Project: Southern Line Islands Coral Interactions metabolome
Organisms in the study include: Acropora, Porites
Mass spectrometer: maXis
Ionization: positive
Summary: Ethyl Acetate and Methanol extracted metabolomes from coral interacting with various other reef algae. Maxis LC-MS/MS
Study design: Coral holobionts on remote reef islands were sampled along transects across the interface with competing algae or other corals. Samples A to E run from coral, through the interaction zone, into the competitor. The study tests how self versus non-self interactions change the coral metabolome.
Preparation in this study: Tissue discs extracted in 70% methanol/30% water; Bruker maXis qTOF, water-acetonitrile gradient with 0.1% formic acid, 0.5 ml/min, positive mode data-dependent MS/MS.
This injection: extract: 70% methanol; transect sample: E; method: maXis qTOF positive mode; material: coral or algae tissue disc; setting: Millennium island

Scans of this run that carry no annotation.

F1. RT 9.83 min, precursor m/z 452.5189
MZ:
107.0864 109.0956 121.0591 165.0913 178.9907 183.1014 193.0854 205.0409 214.2507 221.1394 235.1314 238.9987 239.1187 246.8591 317.0972 317.2390 318.1720 334.8725 350.8136 363.2802 367.1979 378.2292 415.3593 449.2589 449.9830 450.3041 450.4602 452.5163
I(rel):
90 77 75 95 84 97 100 91 90 80 104 91 88 80 77 97 90 95 77 80 91 91 88 117 82 144 110 999

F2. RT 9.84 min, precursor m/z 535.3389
MZ:
111.1145 139.0793 164.0789 187.1527 191.1078 191.1720 192.0803 219.1668 226.9487 238.1351 267.1613 282.3078 286.3076 371.1487 403.2721 417.2912 420.2620 437.2653 454.6651 512.1979 520.5795 532.4499 532.8464 533.3248 533.3781 533.3856 533.4413 535.3393
I(rel):
356 321 342 342 321 768 426 377 999 335 461 747 552 356 356 335 377 342 412 370 377 580 405 671 685 692 524 776

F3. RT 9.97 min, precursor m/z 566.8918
MZ:
81.1031 105.0693 126.1092 158.9613 160.9652 183.0177 187.0760 196.1003 221.1125 226.9498 227.9587 234.2286 267.1228 321.0002 364.2933 374.3102 381.2540 431.3744 436.4822 465.5246 563.0563 563.2642 563.3746 563.5325 564.3843 564.6072 565.3026 565.3657
I(rel):
89 84 93 164 89 99 99 95 104 999 168 89 119 88 88 89 106 99 101 88 91 89 270 88 240 88 116 198

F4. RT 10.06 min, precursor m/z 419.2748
MZ:
94.0752 107.0534 147.0005 147.0777 149.0417 162.0558 179.0655 205.0867 207.1292 211.1332 221.1307 275.2767 291.1583 291.2262 293.1484 306.1605 313.1933 314.2403 334.1993 343.1472 361.2008 361.2707 402.2135 417.2495 417.2981 417.3388 417.3659 419.2744
I(rel):
138 173 114 119 206 114 122 135 130 135 125 135 119 119 133 122 119 119 122 122 154 116 133 317 208 133 173 999

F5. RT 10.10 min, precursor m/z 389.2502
MZ:
109.0997 137.0657 151.0749 169.0903 187.1116 203.1188 215.1223 223.0970 239.8454 255.1199 261.1475 276.1355 291.2190 301.1525 327.2423 328.2043 329.1749 331.1824 331.2508 333.1590 341.2212 345.1996 347.2513 362.9121 373.2407 375.1156 387.2343 389.2512
I(rel):
83 52 53 65 62 70 75 61 61 71 59 52 62 56 62 58 58 52 61 58 77 61 78 53 56 58 173 999

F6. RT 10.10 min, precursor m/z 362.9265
MZ:
123.0422 158.9643 165.0463 195.1734 205.0322 209.0702 213.2028 222.0815 226.9535 227.9479 233.1183 249.0434 253.1338 254.2496 265.1451 268.0920 284.3013 293.0560 294.1712 303.1544 303.1834 305.1679 305.2395 331.3487 347.1808 347.2290 361.2315 361.2704
I(rel):
145 999 142 145 142 133 125 160 210 122 154 122 130 142 125 122 145 130 125 252 213 139 148 154 130 139 625 554

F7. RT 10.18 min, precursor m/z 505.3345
MZ:
101.0666 109.1077 126.1202 137.0956 233.1116 235.1368 263.1208 284.2916 289.2043 305.1781 309.2141 315.2666 320.2156 364.3230 375.2072 375.3653 385.2157 387.1635 397.2374 415.3865 443.3617 502.2974 502.3664 503.2964 503.3397 503.4087 503.5246 505.3327
I(rel):
93 77 73 76 79 75 80 117 110 92 115 75 73 73 111 80 89 76 120 85 77 76 85 134 218 337 75 999

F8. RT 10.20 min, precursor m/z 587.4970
MZ:
133.0846 165.0511 186.1188 210.1562 245.0730 277.1811 307.1447 345.1805 363.2224 383.3626 385.2237 391.8656 419.3266 458.4057 499.4773 501.4203 526.5003 527.4438 539.0518 555.5106 569.4907 570.4982 584.4394 585.3737 585.4742 585.6059 585.8785 587.4897
I(rel):
158 195 171 158 152 183 245 205 161 180 195 171 161 208 307 186 205 180 155 161 205 171 183 379 559 161 177 999

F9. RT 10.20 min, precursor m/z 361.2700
MZ:
104.9733 105.0712 122.0367 154.0491 158.9614 163.0831 174.0876 188.9862 191.0301 207.1089 211.0920 216.0979 221.1152 223.0906 233.1087 235.0972 262.1804 275.1635 303.1719 313.1394 313.1993 321.1389 344.1791 346.1722 359.1462 359.2064 359.2539 361.2646
I(rel):
390 459 448 368 884 436 322 448 368 540 471 425 482 540 356 574 620 402 999 620 356 413 345 402 425 482 528 379

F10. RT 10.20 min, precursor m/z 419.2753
MZ:
134.0991 135.1174 164.1064 171.0600 207.1331 209.0813 221.0708 221.1211 223.0371 231.7403 233.1107 237.1095 263.1206 269.2921 277.1711 284.0222 293.1423 307.1528 329.1562 330.2042 334.1909 335.1796 349.2303 371.2419 417.2432 417.2922 417.3635 419.2743
I(rel):
130 133 133 133 213 133 133 133 130 136 151 154 260 133 148 142 242 145 151 151 183 204 139 165 328 639 260 999

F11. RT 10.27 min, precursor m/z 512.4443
MZ:
113.0957 123.1143 134.0725 135.1105 149.1337 158.9606 166.0858 174.9369 203.0957 204.1039 205.0804 215.1180 235.1279 254.2796 334.2966 342.7481 350.9471 369.1257 381.2186 404.3666 455.3684 467.2993 471.3480 492.4635 494.4435 509.3728 510.5610 512.4419
I(rel):
48 53 62 48 52 52 51 71 54 48 54 51 49 91 48 48 50 56 51 55 51 50 52 52 55 49 137 999

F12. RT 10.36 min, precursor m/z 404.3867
MZ:
135.1220 155.8849 196.0972 197.0767 198.9924 207.0688 223.0905 255.1670 259.1662 265.1471 275.1139 287.1400 293.1405 305.1295 317.2431 327.1516 331.2007 335.2249 335.6915 343.2047 345.1767 361.1617 362.3617 387.2028 389.2009 402.2531 402.3557 402.4020
I(rel):
383 458 500 333 333 383 383 316 325 325 325 341 383 341 624 341 333 366 375 433 341 366 325 608 408 591 341 999

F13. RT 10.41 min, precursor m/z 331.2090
MZ:
123.0856 123.8475 164.1040 175.0713 177.0334 184.1124 194.0903 197.0741 207.1291 215.1045 223.1324 240.2707 260.1575 271.1473 273.1370 273.1633 275.1142 287.1100 292.2861 308.1619 318.3063 329.1960 331.2089
I(rel):
128 16 43 155 99 138 122 102 115 92 112 122 168 102 92 56 168 118 122 99 125 131 999

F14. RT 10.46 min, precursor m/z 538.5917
MZ:
107.0800 113.1401 123.0399 137.0631 201.0699 210.0726 212.0909 240.2675 265.1083 281.0482 282.3148 283.3143 284.2806 285.1975 286.3052 296.3286 324.3211 411.2175 462.4216 469.3593 471.3177 473.4200 492.5546 521.3445 536.3242 536.5665 536.8085 538.5881
I(rel):
72 72 71 73 69 72 69 102 71 75 236 114 71 73 107 82 72 78 99 109 75 93 96 71 96 135 86 999

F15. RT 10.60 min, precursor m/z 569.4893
MZ:
45.9802 92.9760 111.1170 117.0884 139.0651 151.1482 155.0538 158.9613 169.0203 207.1350 214.1890 221.1159 226.9488 230.9323 254.2876 298.9179 318.1752 383.2060 410.2354 501.2740 501.4660 510.5486 527.4158 567.0162 567.3295 567.4009 567.4605 569.4919
I(rel):
92 102 98 98 92 90 120 579 106 96 92 104 999 124 126 96 96 106 100 118 224 136 92 128 142 114 200 887

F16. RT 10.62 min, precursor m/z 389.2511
MZ:
125.0996 127.1560 149.0278 150.1037 178.9944 179.1089 183.0620 184.8842 188.9877 205.0819 215.1237 216.1055 218.0938 251.1884 262.1406 273.1488 289.1433 301.1434 301.1745 304.2391 323.1562 331.1395 331.2094 333.3027 374.1548 387.1755 387.2347 389.2515
I(rel):
53 70 58 58 67 54 58 51 54 59 54 68 53 51 58 61 63 60 65 58 63 58 82 73 56 59 132 999

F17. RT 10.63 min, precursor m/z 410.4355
MZ:
107.0870 109.1024 121.0547 158.1521 163.0716 173.0140 173.0376 175.0515 175.0831 175.1463 179.1462 191.1059 199.1204 199.1710 209.0772 219.0560 253.1353 255.0801 256.2641 271.1558 284.2887 285.2995 295.1911 343.2511 390.2235 392.4165 408.2308 410.4330
I(rel):
217 206 233 668 282 250 206 266 244 217 217 239 223 239 261 250 271 206 413 228 739 212 277 212 228 212 223 999

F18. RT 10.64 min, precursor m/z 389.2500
MZ:
110.1046 113.0986 132.0521 132.9869 157.8504 161.0876 165.0830 203.1000 207.0904 233.1196 234.1174 244.8537 251.1189 253.0975 289.8501 304.1313 305.1874 318.2233 324.1443 329.1552 331.1756 356.7526 359.1928 369.2116 386.2664 387.2078 387.2428 389.2528
I(rel):
42 54 47 46 49 56 45 54 44 69 47 48 52 45 51 50 45 48 44 48 43 50 44 60 47 98 101 999

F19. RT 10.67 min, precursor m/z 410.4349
MZ:
123.0418 151.1141 156.1387 157.1403 158.1523 174.1248 177.0893 181.0845 182.0472 186.0813 211.0579 231.0052 248.8551 281.2091 284.2984 293.1345 293.1618 297.0904 310.1712 339.2170 343.2246 350.2063 351.3246 390.4220 391.2561 408.2469 408.3314 410.4333
I(rel):
336 313 328 412 762 366 389 336 381 336 343 343 374 381 511 336 336 351 320 343 351 473 343 320 374 587 328 999

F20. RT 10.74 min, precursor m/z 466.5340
MZ:
123.1132 137.0958 143.0669 172.1160 173.0232 179.0730 181.0814 187.0514 207.1320 215.2680 219.1369 219.1634 222.1227 242.2848 255.1231 273.1765 279.1597 289.2441 296.3253 312.0945 333.2095 376.3612 401.3092 419.3024 445.3399 463.3006 464.3006 466.5350
I(rel):
48 49 49 45 56 66 46 44 44 44 53 46 54 50 44 47 44 48 48 44 47 49 52 45 49 113 155 999

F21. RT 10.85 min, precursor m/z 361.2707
MZ:
122.1032 122.9801 154.0966 158.9621 166.0710 167.0985 205.1153 216.1339 235.1348 255.1554 263.1362 269.2964 275.1613 280.2624 289.2022 301.1595 303.1518 305.1516 307.1749 313.2035 316.3043 341.2035 345.1523 345.3039 355.9511 359.1726 359.1991 359.2443
I(rel):
760 522 477 507 835 551 566 700 805 745 835 611 670 551 670 536 611 611 477 999 477 715 611 566 447 551 492 522

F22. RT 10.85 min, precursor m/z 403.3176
MZ:
148.0449 177.0472 177.1187 190.0939 192.1769 202.1587 219.1376 230.1170 235.1272 263.1484 274.1618 291.1633 311.1913 315.1938 317.1508 317.2501 343.2580 347.2583 349.1870 361.2313 361.2844 385.2292 387.2475 387.2827 401.2168 401.2624 401.3029 401.3401
I(rel):
419 409 438 457 390 571 561 428 419 419 428 447 552 419 380 380 666 628 457 400 390 428 523 380 732 999 628 400

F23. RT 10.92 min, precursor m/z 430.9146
MZ:
90.9754 107.0430 126.1249 137.0982 147.1184 158.9631 195.0676 215.0870 226.9507 237.1098 249.1437 265.1086 275.1605 291.1593 291.1950 323.2291 328.7379 333.1987 345.7431 347.2918 371.2146 371.2858 387.2381 413.2723 415.3060 429.2124 429.2508 429.3285
I(rel):
409 202 211 189 207 999 189 220 383 233 189 238 189 194 198 216 189 229 198 211 269 198 198 211 202 352 392 260

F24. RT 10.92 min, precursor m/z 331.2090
MZ:
106.0672 109.0975 119.0861 121.0998 123.0415 123.1166 131.9712 137.0958 150.1173 163.0756 210.0900 214.1132 219.1369 233.1485 241.2714 259.1377 268.2678 273.1692 274.1775 275.1110 276.1617 303.1964 310.9389 315.1434 319.1024 329.1605 329.1891 331.2073
I(rel):
97 124 124 178 115 106 127 115 145 142 151 115 136 78 115 121 121 100 127 118 85 97 124 87 91 130 91 999

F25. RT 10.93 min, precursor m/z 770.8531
MZ:
140.0360 158.9616 197.1328 226.9484 267.0890 277.1483 285.1036 293.1372 301.1034 325.0830 334.2204 341.1560 362.9232 381.1543 430.9123 437.2128 498.9020 500.9486 515.4494 519.3382 567.3513 646.3913 658.8685 714.6765 767.6618 767.7278 768.4520 768.6496
I(rel):
192 240 192 451 207 176 327 180 214 173 207 312 612 203 999 432 274 195 199 199 210 176 192 180 390 274 214 180

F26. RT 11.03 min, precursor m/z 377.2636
MZ:
111.0058 120.0770 123.0415 123.1121 125.0230 126.0935 140.1467 151.0306 165.0845 173.0232 193.0811 203.0986 208.1644 233.1605 237.1091 238.1467 249.1875 273.1304 311.1152 315.1927 317.1959 319.1877 337.0753 362.2105 375.1709 375.1989 375.2481 375.3696
I(rel):
465 284 238 255 369 352 295 301 301 238 272 329 244 346 221 255 238 238 238 227 221 301 233 261 318 403 999 227

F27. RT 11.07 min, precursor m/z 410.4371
MZ:
69.9727 101.0567 112.0820 123.0370 123.0812 135.1152 137.1284 139.0744 139.1495 158.1536 159.1536 163.0679 171.1017 179.1049 208.1013 209.1131 233.1058 234.1249 237.1863 255.1641 273.1140 343.2183 343.2458 344.2236 353.1991 361.9871 377.2034 410.4331
I(rel):
137 143 143 124 153 150 130 150 153 814 133 260 127 133 130 176 127 133 130 140 127 137 133 127 160 140 150 999

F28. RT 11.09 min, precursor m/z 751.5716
MZ:
124.1189 154.1702 249.1184 253.1397 254.1064 267.2352 278.1396 285.1001 298.9279 352.8961 362.9301 372.1719 383.1836 463.2509 494.5591 495.5771 503.8837 509.5812 509.8836 517.4650 522.5897 523.5813 686.4243 687.4692 731.1307 748.6432 749.4337 751.5646
I(rel):
105 101 105 122 118 107 103 107 120 162 125 103 109 118 111 135 122 162 107 120 127 103 146 175 125 107 103 999

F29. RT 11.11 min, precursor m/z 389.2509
MZ:
103.9561 121.0295 123.0413 147.0409 159.1270 175.0789 187.1437 193.0461 193.0800 205.1428 219.1395 223.0934 238.1095 250.7984 253.0380 273.1432 275.1236 309.6656 321.1707 331.1812 331.2174 333.2646 334.1215 334.1724 360.2127 387.2134 387.2880 389.2490
I(rel):
65 73 76 65 70 81 68 67 126 70 65 64 70 65 87 117 75 87 68 109 109 84 68 84 65 185 98 999

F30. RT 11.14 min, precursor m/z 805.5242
MZ:
123.0436 192.1459 207.1291 213.1066 226.9449 235.9159 242.9271 279.1611 326.9823 329.2358 362.9265 363.2187 387.9397 403.3387 404.7670 423.3345 430.9102 466.5381 494.5586 508.5902 522.5933 523.5997 524.6005 717.4028 771.8894 803.4476 803.5672 805.5192
I(rel):
156 153 153 129 209 138 150 153 162 135 159 135 138 147 138 144 273 129 209 247 999 329 226 138 147 303 291 697

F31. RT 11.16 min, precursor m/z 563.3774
MZ:
114.0926 123.0436 138.0245 158.9620 201.0614 211.0631 226.9495 235.2040 254.2808 261.1791 289.1299 291.1558 301.1652 305.1768 319.2193 336.1913 359.1787 387.2498 434.2141 463.2892 496.2859 510.5519 560.3734 561.3270 561.4075 561.4573 561.4805 563.3719
I(rel):
101 113 101 226 97 97 630 99 143 103 101 105 105 105 115 99 107 103 101 113 103 103 113 169 135 121 111 999

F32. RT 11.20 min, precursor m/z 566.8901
MZ:
88.9222 123.1124 158.9635 164.1145 168.1006 193.0937 210.1538 226.9489 227.9516 237.1469 267.0829 281.1290 282.3158 301.1583 329.2221 336.2178 372.9599 376.9027 427.4156 479.5163 510.3253 521.5729 562.1412 563.3812 563.6050 564.3701 565.2912 565.3196
I(rel):
99 96 357 86 84 83 83 999 111 91 79 76 182 76 89 92 89 81 87 81 84 119 83 159 81 134 89 81

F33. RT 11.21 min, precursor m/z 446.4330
MZ:
107.0864 158.9342 177.0867 191.1048 205.0780 205.1165 235.0887 245.0488 259.0932 263.1649 277.1089 291.1818 301.2075 315.1403 345.1924 347.1403 361.2876 385.2794 387.2979 389.2470 389.3491 391.2798 399.2370 401.2239 401.3036 418.2606 429.3033 444.3258
I(rel):
671 685 642 628 642 628 642 742 642 671 699 628 628 657 642 628 742 642 742 714 771 685 899 642 657 642 657 999

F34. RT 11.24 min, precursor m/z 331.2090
MZ:
115.0706 119.0845 123.1077 132.9837 138.8163 144.0876 149.9881 161.0158 161.0613 169.0254 179.0996 191.0605 200.1483 215.1308 229.1060 233.1241 242.1966 272.2004 275.1605 291.1678 297.3267 315.1504 316.1617 329.1588 329.1851 329.2468 329.2721 331.2054
I(rel):
61 57 71 69 45 69 47 52 61 56 71 76 67 56 77 74 83 84 84 56 74 67 49 54 79 62 51 999

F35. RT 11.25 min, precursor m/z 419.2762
MZ:
179.1023 185.0967 205.1232 205.1517 208.0956 218.1210 221.0473 261.1405 263.1258 264.8299 274.3357 291.1563 291.2255 319.2196 321.1349 331.2252 346.1873 349.2343 357.2351 360.2300 361.2217 375.2039 376.1837 416.4206 417.2607 417.2964 417.4256 419.2724
I(rel):
76 76 69 78 74 71 89 74 83 69 94 84 73 69 69 73 71 83 109 89 73 69 79 746 160 99 261 999

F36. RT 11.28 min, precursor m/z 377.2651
MZ:
123.0365 126.9737 153.0508 192.9805 193.0794 207.1325 221.1100 233.1156 235.1438 237.1202 248.1212 249.1128 263.1684 264.1670 275.1611 280.1323 290.2455 298.1860 305.1340 307.1399 319.1444 319.1856 319.2346 331.2115 359.2545 361.2576 375.2391 377.2640
I(rel):
446 348 366 348 571 392 348 473 392 490 410 598 375 392 366 357 357 455 348 348 401 392 490 410 446 508 999 945

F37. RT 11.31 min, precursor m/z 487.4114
MZ:
122.0984 158.9624 163.0629 165.1689 185.1319 193.0886 196.8814 203.1015 205.1477 221.1106 223.0941 226.9487 247.1966 318.2141 331.2651 332.1350 388.1438 389.1561 417.2348 419.3148 420.3098 425.3010 429.3799 453.7943 485.2156 485.2973 485.3761 487.4104
I(rel):
217 236 217 325 226 231 207 207 207 344 231 340 212 236 231 241 221 212 246 241 236 256 241 212 212 354 394 999

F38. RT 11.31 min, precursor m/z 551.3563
MZ:
135.1152 166.0833 193.1266 254.2841 255.2818 270.2787 278.1531 282.3144 284.2809 321.2105 344.2238 348.1825 353.3900 367.2088 390.2444 405.3039 411.4576 451.1949 464.5264 480.3309 491.2581 518.5583 548.5063 549.3575 549.4037 549.5729 549.8495 551.3485
I(rel):
130 125 125 323 208 125 133 317 122 127 125 140 125 125 151 127 133 122 198 130 133 130 133 338 265 190 169 999

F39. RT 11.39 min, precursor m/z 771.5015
MZ:
112.8947 226.9480 227.9505 252.1433 277.1416 335.1816 359.2621 362.9228 403.2390 405.3240 420.8853 424.9579 430.9103 431.9218 493.2584 522.5927 523.6022 641.3914 645.4858 703.5103 704.5143 704.6178 705.5157 767.6833 768.6180 769.4400 769.6331 769.6812
I(rel):
44 365 63 45 48 46 63 193 45 44 46 47 140 56 44 103 64 54 45 999 422 84 165 62 46 47 103 88

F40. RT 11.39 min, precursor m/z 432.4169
MZ:
90.9743 135.0389 137.1378 146.1111 158.9627 209.0729 219.1045 221.1154 222.1139 223.9180 226.9513 235.1294 261.1440 275.1472 276.1584 285.1003 295.1172 326.6877 347.2340 347.2806 364.2362 371.2513 373.3160 387.3208 389.2150 389.2974 414.2480 430.3145
I(rel):
459 317 479 358 999 459 331 324 351 324 540 310 310 560 317 297 304 398 344 378 331 331 466 371 392 365 337 486

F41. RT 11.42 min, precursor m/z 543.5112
MZ:
84.0894 134.1179 178.9884 179.9854 181.0791 191.0526 191.0746 205.0409 205.0865 211.0926 277.1444 293.1693 295.1212 315.1157 333.1847 353.2260 399.3206 428.2679 432.4090 457.4343 473.2766 478.2315 481.7285 483.3697 541.3684 541.4194 541.4950 543.5068
I(rel):
92 107 89 87 92 92 99 98 119 90 110 90 87 87 81 94 83 94 81 135 89 90 101 159 154 195 345 999

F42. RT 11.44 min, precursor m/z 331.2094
MZ:
107.9660 108.0798 123.0797 125.0215 125.0571 133.1038 139.0775 175.0696 185.9951 188.1483 197.0752 215.1261 219.0968 225.0135 241.2726 252.7581 261.1086 261.1486 264.1839 268.2610 271.0898 271.1554 273.1418 275.1454 277.1397 277.2458 329.1953 331.2104
I(rel):
61 65 72 65 81 68 56 54 36 68 81 72 61 76 94 56 72 119 94 94 70 70 68 59 68 36 74 999

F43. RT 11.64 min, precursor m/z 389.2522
MZ:
122.0946 138.0887 139.1126 179.0632 186.0221 189.0009 192.0724 200.1070 204.1448 205.1242 229.1071 233.8429 235.1280 249.1071 254.1490 256.2666 279.6967 283.1457 301.1704 313.2024 320.1749 325.2339 329.1942 331.1254 331.1813 345.2401 371.2567 389.2508
I(rel):
40 42 37 48 40 57 37 38 48 40 42 38 50 38 51 40 42 40 46 37 37 37 59 38 42 55 38 999

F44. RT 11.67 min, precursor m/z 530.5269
MZ:
133.0716 153.1225 158.9634 165.0904 175.0774 175.1090 190.9102 252.1274 259.0172 277.1363 341.1600 342.2048 361.2677 363.2854 419.2271 433.3710 443.3720 453.2370 464.3250 496.3377 498.8061 514.8013 527.3176 527.4116 528.3425 528.4280 528.5514 530.5281
I(rel):
232 232 433 237 293 258 268 278 237 397 237 252 366 237 237 237 443 319 247 417 263 273 268 340 366 572 999 963

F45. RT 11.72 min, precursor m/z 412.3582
MZ:
85.0303 97.1011 107.0887 123.0397 123.0773 129.0252 142.1358 149.1440 158.1500 158.9998 172.1114 215.0633 222.1236 251.0835 253.1788 275.1253 279.1575 288.2285 297.1733 337.2776 341.1559 344.2177 345.2339 369.2305 381.1814 392.2615 410.3456 412.3570
I(rel):
76 55 52 56 52 58 52 54 58 55 62 55 62 61 64 58 61 58 64 83 55 62 122 70 70 70 55 999

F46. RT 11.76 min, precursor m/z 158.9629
MZ:
60.8983 115.0495 119.0609 146.0881 147.0970
I(rel):
514 406 415 999 435

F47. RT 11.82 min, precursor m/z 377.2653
MZ:
110.9998 123.0412 123.0771 124.0484 135.0346 147.0729 158.9670 175.0296 179.1267 195.1014 218.1898 235.1042 237.1123 263.1555 277.1357 277.1820 281.0925 289.1750 291.1515 311.1642 320.1599 321.1971 332.2701 337.1822 375.1741 375.2385 375.2723 377.2681
I(rel):
647 863 522 465 500 488 522 556 556 488 477 602 579 534 579 511 568 488 511 500 511 477 500 500 624 999 920 534

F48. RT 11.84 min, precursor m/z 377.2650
MZ:
107.0474 107.0804 112.9902 115.0752 123.0396 174.0095 206.1256 217.1240 229.1007 233.1142 235.1226 237.1074 247.0909 249.1852 251.1180 261.1351 263.1612 265.1450 276.1294 287.1581 308.1524 309.2259 313.1723 332.1614 345.0228 361.2010 375.1490 375.2420
I(rel):
362 451 354 371 389 407 433 389 345 354 345 389 362 416 371 354 336 354 477 345 407 398 345 336 469 424 362 999

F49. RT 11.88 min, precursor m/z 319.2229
MZ:
165.0900 175.1507 189.0443 203.1049 209.1540 225.1144 233.1490 251.1273 257.2706 261.1060 262.1845 263.1167 271.0661 275.1326 275.2107 299.0630 315.8158 317.1648 317.1937 317.2442
I(rel):
207 221 235 178 228 221 228 278 285 285 214 278 328 314 257 185 300 307 999 278

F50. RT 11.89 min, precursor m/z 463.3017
MZ:
123.0469 139.9916 153.1345 158.9645 160.9707 162.0356 178.0973 185.1053 220.1965 251.0895 252.1218 254.1040 255.1100 277.1392 295.1180 303.0967 309.1278 368.2631 375.2489 389.2550 401.2935 403.2789 443.2578 460.3476 461.2708 461.3154 461.3560 463.3004
I(rel):
140 137 131 142 153 126 142 137 126 142 126 126 140 197 142 156 161 129 126 192 150 126 214 216 410 457 296 999

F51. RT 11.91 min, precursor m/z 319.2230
MZ:
122.0329 135.1296 185.1191 193.0942 205.0129 249.0723 261.1334 262.1043 263.1623 271.0829 274.1390 302.1449 303.1664 317.1688 317.2113
I(rel):
490 829 905 622 735 490 999 735 829 641 396 603 923 622 905
